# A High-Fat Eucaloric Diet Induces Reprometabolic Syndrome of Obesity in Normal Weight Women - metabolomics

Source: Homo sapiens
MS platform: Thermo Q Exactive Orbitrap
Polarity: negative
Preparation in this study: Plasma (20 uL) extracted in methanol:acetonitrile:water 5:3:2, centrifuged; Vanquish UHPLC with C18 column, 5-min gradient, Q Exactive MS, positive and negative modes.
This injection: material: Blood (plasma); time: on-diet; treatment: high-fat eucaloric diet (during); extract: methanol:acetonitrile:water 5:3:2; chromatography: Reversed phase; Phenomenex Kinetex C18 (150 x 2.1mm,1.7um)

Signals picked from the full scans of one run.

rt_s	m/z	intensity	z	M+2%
128	383.175	1.4e6	1	-
128	445.200	1.3e6	1	-
128	227.165	9.1e5	1	-
128	443.196	5.7e5	1	-
128	403.253	4.6e5	1	14
128	365.164	4.9e6	1	-
129	446.171	7.5e5	1	-
129	459.203	5.6e5	1	-
129	473.218	3.8e5	1	-
129	169.123	3.4e6	1	-
129	194.082	5.7e5	-	-
130	157.122	7.7e6	1	-
130	106.040	2.3e7	-	-
130	411.170	2.6e6	-	-
130	519.391	1.5e6	-	-
130	122.035	7.7e5	-	-
130	503.163	4.5e5	1	17
130	367.160	4.1e5	1	-
131	83.024	6.0e6	-	-
132	351.203	9.9e6	-	-
132	313.079	3.4e6	-	-
132	489.147	1.0e6	-	-
132	314.078	7.0e5	-	-
132	412.172	6.8e5	-	-
132	315.075	4.6e5	-	-
132	738.509	4.1e5	-	-
132	195.138	9.6e5	1	-
133	311.223	7.1e5	1	-
133	183.138	7.3e5	-	-
135	171.138	6.9e6	1	-
135	305.198	1.9e6	1	-
135	389.275	5.6e5	-	-
135	391.289	4.6e5	1	-
135	353.199	5.9e5	-	-
136	365.219	3.1e6	-	-
136	352.206	1.8e6	1	-
136	403.289	4.0e5	1	-
137	425.186	7.0e5	1	-
137	366.221	6.1e5	-	-
137	269.212	5.2e5	1	-
137	122.071	4.4e5	-	-
138	233.155	3.7e5	-	-
138	197.154	7.0e5	1	-
139	165.040	2.3e6	-	-
139	215.105	4.6e5	-	-
139	175.098	3.7e5	-	-
139	185.154	6.4e5	-	-
140	81.044	3.7e5	-	-
140	106.040	5.7e7	-	-
140	134.071	1.3e6	-	-
140	223.170	1.1e6	1	-
140	108.055	9.5e5	-	-
140	189.077	8.9e5	-	-
140	191.093	4.4e5	-	-
140	67.029	4.3e5	-	-
141	205.159	1.3e6	1	-
141	149.082	4.5e5	-	-
143	97.039	1.2e6	-	-
144	83.024	8.3e6	-	-
144	199.170	5.5e6	1	-
144	105.044	1.1e6	-	-
145	297.244	5.2e5	1	-
147	453.271	1.1e7	1	5
147	467.287	8.1e6	1	6
147	407.265	1.6e6	1	6
147	225.186	8.7e5	1	-
147	470.261	8.3e5	-	-
147	443.242	8.5e5	1	-
147	239.060	7.3e5	-	-
149	301.217	9.9e5	1	-
150	83.024	8.6e6	-	-
151	109.039	4.1e6	-	-
151	120.055	3.8e6	1	-
151	91.029	3.4e6	-	-
151	124.050	3.3e6	1	-
151	136.050	2.0e6	1	-
151	173.082	1.8e6	1	-
151	161.082	1.7e6	-	-
151	144.056	1.7e6	1	-
151	123.055	1.6e6	1	12
151	135.066	1.4e6	-	-
151	82.028	1.2e6	-	-
151	177.077	1.1e6	-	-
151	82.040	1.0e6	-	-
151	96.055	9.8e5	-	-
151	100.998	8.2e5	-	-
151	80.024	7.6e5	-	-
151	239.105	7.1e5	-	-
151	165.077	6.5e5	-	-
151	119.060	6.3e5	-	-
151	213.186	5.9e5	-	-
151	142.040	5.7e5	-	-
151	216.089	5.4e5	-	-
151	266.116	5.3e5	-	-
151	176.093	4.6e5	-	-
151	133.040	4.5e5	-	-
151	251.105	4.3e5	-	-
151	254.116	4.1e5	-	-
151	164.082	4.1e5	-	-
151	214.109	3.9e5	-	-
